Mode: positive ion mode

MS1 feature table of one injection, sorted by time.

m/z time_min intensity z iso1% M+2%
1051.796 17.66 3.2e1 - - -
522.501 17.67 8.7e1 - - -
1285.715 17.67 4.1e1 - - -
809.857 17.68 8.9e1 - - -
560.510 17.68 7.6e1 - - -
1006.781 17.68 5.3e1 - - -
607.584 17.69 8.7e1 - - -
704.688 17.70 9.1e1 - - -
601.541 17.70 7.8e1 - - -
673.891 17.70 7.7e1 - - -
687.661 17.70 3.4e1 - - -
658.612 17.71 8.9e1 - - -
940.864 17.72 5.2e1 - - -
617.569 17.72 7.6e1 - - -
565.546 17.73 8.8e1 - - -
649.615 17.73 8.7e1 - - -
1006.763 17.73 4.9e1 - - -
731.669 17.73 3.5e1 - - -
575.532 17.74 7.3e1 - - -
573.509 17.74 7.3e1 - - -
635.624 17.74 7.3e1 - - -
945.839 17.75 8.5e1 - - -
679.679 17.75 7.2e1 - - -
567.896 17.75 4.6e1 - - -
746.698 17.75 3.3e1 - - -
642.586 17.76 8.6e1 - - -
1081.841 17.76 7.0e1 - - -
734.798 17.76 6.7e1 - - -
535.504 17.76 6.1e1 - - -
659.621 17.76 5.3e1 - - -
518.469 17.76 5.0e1 - - -
670.575 17.76 3.8e1 - - -
413.279 17.76 3.6e1 - - -
560.518 17.77 8.8e1 - - -
478.440 17.77 3.6e1 - - -
546.501 17.77 7.1e1 - - -
597.610 17.78 8.4e1 - - -
103.509 17.83 8.4e1 - - -
404.800 17.83 5.5e1 - - -
115.971 17.83 5.0e1 - - -
123.959 17.83 5.0e1 - - -
241.884 17.84 4.7e1 - - -
109.023 17.85 4.1e1 - - -
153.005 17.86 3.1e1 - - -
127.975 17.86 2.1e1 - - -
163.988 17.86 1.6e1 - - -
246.860 17.87 7.5e1 - - -
124.956 17.87 2.0e1 - - -
130.014 17.87 1.8e1 - - -
176.966 17.88 2.1e1 - - -
110.522 17.88 8.8e1 - - -
180.992 17.88 5.4e1 - - -
318.897 17.90 5.2e1 - - -
153.980 17.90 3.9e1 - - -
112.964 17.91 3.5e1 - - -
111.979 17.92 6.1e1 - - -
187.976 17.92 2.5e1 - - -
303.882 17.93 6.1e1 - - -
402.837 17.94 2.4e1 - - -
428.860 17.95 2.7e1 - - -
521.750 17.95 1.4e1 - - -
235.941 17.96 4.2e1 - - -
386.323 17.96 2.9e1 - - -
262.889 17.96 2.1e1 - - -
133.972 17.97 3.0e1 - - -
388.832 17.97 2.9e1 - - -
186.460 17.98 3.4e1 - - -
146.975 17.98 2.9e1 - - -
635.663 17.98 2.4e1 - - -
340.836 17.98 1.6e1 - - -
474.760 17.98 1.6e1 - - -
148.474 17.99 1.6e1 - - -
173.947 18.00 3.8e1 - - -
310.849 18.01 5.9e1 - - -
531.742 18.01 4.8e1 - - -
350.863 18.01 3.9e1 - - -
142.966 18.02 8.4e1 - - -
111.972 18.02 5.5e1 - - -
223.911 18.04 5.5e1 - - -
287.885 18.04 8.0e1 - - -
159.970 18.04 6.7e1 - - -
156.970 18.04 3.9e1 - - -
275.892 18.04 3.1e1 - - -
415.773 18.04 1.7e1 - - -
384.825 18.05 2.1e1 - - -
140.992 18.05 2.0e1 - - -
111.518 18.05 1.7e1 - - -
363.783 18.06 1.6e1 - - -
153.942 18.06 1.2e1 - - -
290.880 18.07 1.2e1 - - -
112.017 18.08 4.2e1 - - -
165.446 18.09 7.3e1 - - -
100.506 18.09 2.2e1 - - -
146.981 18.10 1.7e1 - - -
143.963 18.10 5.0e1 - - -
100.513 18.10 2.6e1 - - -
258.892 18.11 8.9e1 - - -
115.972 18.11 3.3e1 - - -
140.961 18.11 2.4e1 - - -
131.983 18.11 1.2e1 - - -
126.976 18.12 2.0e1 - - -
507.714 18.12 1.7e1 - - -
293.830 18.13 2.3e1 - - -
114.974 18.14 3.8e1 - - -
249.390 18.14 2.2e1 - - -
164.451 18.14 8.2e0 - - -
102.509 18.14 6.5e0 - - -
261.896 18.15 1.6e1 - - -
304.889 18.15 2.6e1 - - -
131.929 18.15 9.1e0 - - -
235.935 18.16 2.0e1 - - -
484.777 18.17 1.3e1 - - -
241.398 18.17 1.2e1 - - -
585.706 18.18 5.1e0 - - -
145.002 18.19 7.1e0 - - -
131.967 18.20 2.1e1 - - -
191.936 18.20 6.1e0 - - -
159.970 18.21 5.7e1 - - -
165.466 18.21 2.4e1 - - -
311.851 18.21 1.1e1 - - -
111.513 18.21 5.1e0 - - -
223.915 18.22 1.7e1 - - -
100.511 18.22 1.6e1 - - -
174.452 18.24 1.5e1 - - -
126.962 18.26 1.5e1 - - -
143.961 18.27 4.0e1 - - -
165.447 18.27 3.7e1 - - -
159.967 18.28 5.0e1 - - -
386.820 18.28 2.2e1 - - -
115.967 18.29 1.7e1 - - -
117.949 18.29 1.5e1 - - -
396.846 18.31 3.0e0 - - -
128.953 18.32 4.2e1 - - -
386.822 18.33 1.7e1 - - -
408.807 18.34 1.5e1 - - -
147.072 18.35 4.1e0 - - -
276.893 18.36 1.7e1 - - -
155.979 18.36 4.3e0 - - -
143.960 18.38 3.6e1 - - -
149.974 18.39 2.1e1 - - -
193.924 18.40 7.4e1 - - -
241.882 18.40 1.2e1 - - -
157.994 18.41 1.9e1 - - -
142.967 18.42 6.5e1 - - -
112.018 18.43 1.0e1 - - -
153.944 18.43 1.4e1 - - -
455.732 18.43 9.1e0 - - -
249.064 18.43 6.1e0 - - -
111.974 18.44 1.1e1 - - -
140.964 18.45 1.5e1 - - -
200.997 18.46 1.0e1 - - -
410.796 18.46 9.1e0 - - -
117.936 18.47 2.5e1 - - -
412.743 18.47 8.1e0 - - -
182.990 18.48 8.5e1 - - -
128.957 18.48 4.3e1 - - -
115.001 18.48 6.1e0 - - -
159.976 18.48 3.1e1 - - -
135.954 18.48 1.3e1 - - -
146.959 18.48 1.2e1 - - -
100.943 18.48 4.1e0 - - -
379.870 18.50 5.1e0 - - -
126.970 18.51 7.1e0 - - -
182.985 18.52 6.9e1 - - -
140.993 18.52 1.4e1 - - -
129.046 18.52 1.2e1 - - -
171.986 18.54 8.6e0 - - -
111.025 18.55 3.0e1 - - -
125.979 18.55 5.1e0 - - -
208.964 18.56 4.4e0 - - -
143.963 18.57 5.6e1 - - -
142.972 18.57 4.4e1 - - -
128.948 18.57 3.1e1 - - -
191.953 18.57 8.1e0 - - -
147.964 18.57 7.1e0 - - -
182.982 18.58 5.8e1 - - -
100.938 18.58 6.1e0 - - -
115.966 18.58 5.1e0 - - -
336.838 18.59 6.2e0 - - -
102.018 18.59 5.1e0 - - -
159.965 18.59 3.0e1 - - -
184.980 18.60 2.0e1 - - -
100.931 18.61 5.1e0 - - -
111.966 18.62 5.8e0 - - -
182.986 18.65 6.4e1 - - -
193.918 18.65 4.3e1 - - -
143.964 18.65 4.9e1 - - -
111.976 18.65 6.1e0 - - -
175.039 18.66 4.1e0 - - -
117.939 18.67 2.3e1 - - -
101.044 18.68 1.0e1 - - -
128.956 18.69 3.2e1 - - -
153.966 18.69 5.1e0 - - -
356.828 18.70 6.1e0 - - -
276.900 18.71 1.2e1 - - -
117.930 18.73 1.9e1 - - -
116.947 18.73 5.1e0 - - -
141.014 18.74 8.5e0 - - -
290.917 18.74 4.1e0 - - -
186.959 18.75 6.0e1 - - -
139.968 18.76 4.6e1 - - -
324.840 18.76 5.1e0 - - -
101.954 18.76 3.0e0 - - -
135.948 18.76 3.4e1 - - -
156.968 18.76 1.3e1 - - -
144.936 18.76 5.1e0 - - -
185.971 18.77 4.1e0 - - -
118.945 18.78 6.8e1 - - -
146.989 18.78 4.3e0 - - -
111.031 18.79 2.3e1 - - -
236.919 18.79 8.1e0 - - -
155.005 18.79 7.9e0 - - -
140.983 18.80 9.2e0 - - -
336.847 18.80 6.0e0 - - -
269.014 18.81 4.1e0 - - -
142.658 18.81 3.0e0 - - -
105.967 18.81 4.1e0 - - -
239.926 18.82 4.1e0 - - -
142.965 18.84 3.1e1 - - -
146.944 18.84 2.9e1 - - -
133.965 18.84 2.0e0 - - -
113.965 18.85 5.3e1 - - -
142.958 18.87 3.1e1 - - -
163.943 18.87 2.0e1 - - -
137.059 18.87 3.0e0 - - -
106.984 18.88 5.1e0 - - -
153.970 18.88 4.1e0 - - -
160.668 18.88 2.0e0 - - -
119.954 18.88 2.0e0 - - -
143.958 18.89 3.8e1 - - -
114.970 18.89 1.3e1 - - -
102.092 18.89 5.1e0 - - -
507.748 18.89 4.1e0 - - -
129.025 18.90 8.1e0 - - -
111.023 18.92 2.1e1 - - -
158.009 18.92 9.1e0 - - -
182.975 18.92 3.3e1 - - -
139.969 18.93 3.8e1 - - -
210.922 18.93 9.0e0 - - -
100.927 18.93 8.1e0 - - -
128.958 18.94 3.0e1 - - -
237.940 18.94 7.0e0 - - -
119.064 18.95 7.1e0 - - -
191.933 18.95 5.8e0 - - -
102.010 18.95 3.6e0 - - -
146.934 18.96 1.9e1 - - -
223.057 18.96 5.1e0 - - -
102.097 18.96 4.1e0 - - -
151.069 18.96 2.0e0 - - -
111.023 18.97 1.3e1 - - -
139.025 18.98 1.5e1 - - -
208.934 18.99 5.1e0 - - -
118.944 19.00 7.2e1 - - -
130.966 19.00 4.7e1 - - -
147.952 19.00 6.1e0 - - -
130.970 19.01 5.4e1 - - -
113.960 19.01 2.4e1 - - -
201.008 19.01 6.6e0 - - -
142.671 19.01 2.0e0 - - -
184.984 19.03 1.7e1 - - -
131.964 19.03 6.1e0 - - -
111.961 19.03 2.0e0 - - -
137.956 19.05 3.0e0 - - -
179.080 19.07 5.1e0 - - -
139.035 19.08 1.4e1 - - -
132.963 19.08 2.0e0 - - -
113.967 19.09 3.7e1 - - -
106.992 19.09 8.1e0 - - -
438.816 19.09 3.0e0 - - -
112.976 19.09 2.0e0 - - -
143.962 19.10 4.3e1 - - -
147.048 19.10 4.1e0 - - -
128.960 19.11 2.2e1 - - -
118.948 19.12 5.6e1 - - -
130.030 19.13 3.0e0 - - -
375.844 19.13 2.0e0 - - -
158.003 19.14 1.0e1 - - -
197.937 19.14 5.1e0 - - -
107.073 19.14 2.9e0 - - -
146.942 19.15 2.8e1 - - -
139.982 19.15 2.0e1 - - -
185.982 19.15 6.1e0 - - -
136.951 19.15 5.4e0 - - -
112.959 19.16 4.1e0 - - -
236.862 19.16 2.0e0 - - -
100.933 19.17 9.1e0 - - -
133.970 19.17 3.0e0 - - -
128.954 19.18 2.5e1 - - -
111.031 19.19 1.9e1 - - -
106.984 19.19 4.1e0 - - -
238.927 19.19 4.1e0 - - -
154.927 19.19 4.1e0 - - -
128.019 19.19 3.0e0 - - -
107.061 19.20 3.0e0 - - -
139.018 19.22 1.6e1 - - -
101.058 19.22 6.1e0 - - -
258.893 19.23 1.6e1 - - -
164.939 19.23 5.1e0 - - -
135.949 19.24 4.9e1 - - -
193.939 19.24 1.7e1 - - -
268.970 19.24 3.0e0 - - -
304.889 19.25 8.1e0 - - -
103.957 19.25 3.0e0 - - -
183.950 19.25 3.0e0 - - -
199.180 19.25 2.0e0 - - -
157.027 19.26 9.1e0 - - -
356.837 19.28 3.0e0 - - -
130.972 19.30 5.3e1 - - -
113.967 19.30 4.0e1 - - -
423.780 19.30 2.0e0 - - -
139.026 19.30 1.8e1 - - -
112.957 19.30 5.1e0 - - -
273.857 19.30 2.0e0 - - -
501.757 19.30 2.0e0 - - -
170.913 19.30 2.0e0 - - -
114.970 19.32 9.6e0 - - -
161.004 19.33 7.1e0 - - -
415.763 19.33 4.1e0 - - -
137.069 19.33 4.1e0 - - -
135.947 19.34 5.0e1 - - -
100.928 19.34 1.1e1 - - -
187.899 19.34 4.1e0 - - -
102.026 19.34 4.1e0 - - -
182.983 19.35 3.2e1 - - -
139.969 19.36 2.3e1 - - -
139.041 19.36 1.0e1 - - -
409.795 19.36 3.0e0 - - -
444.771 19.36 2.0e0 - - -
149.960 19.36 1.9e1 - - -
210.930 19.37 9.1e0 - - -
135.951 19.39 4.6e1 - - -
187.905 19.41 4.1e0 - - -
135.943 19.42 3.9e1 - - -
221.046 19.43 8.1e0 - - -
186.960 19.44 4.8e1 - - -
129.040 19.44 1.1e1 - - -
100.930 19.45 9.1e0 - - -
157.961 19.47 2.0e0 - - -
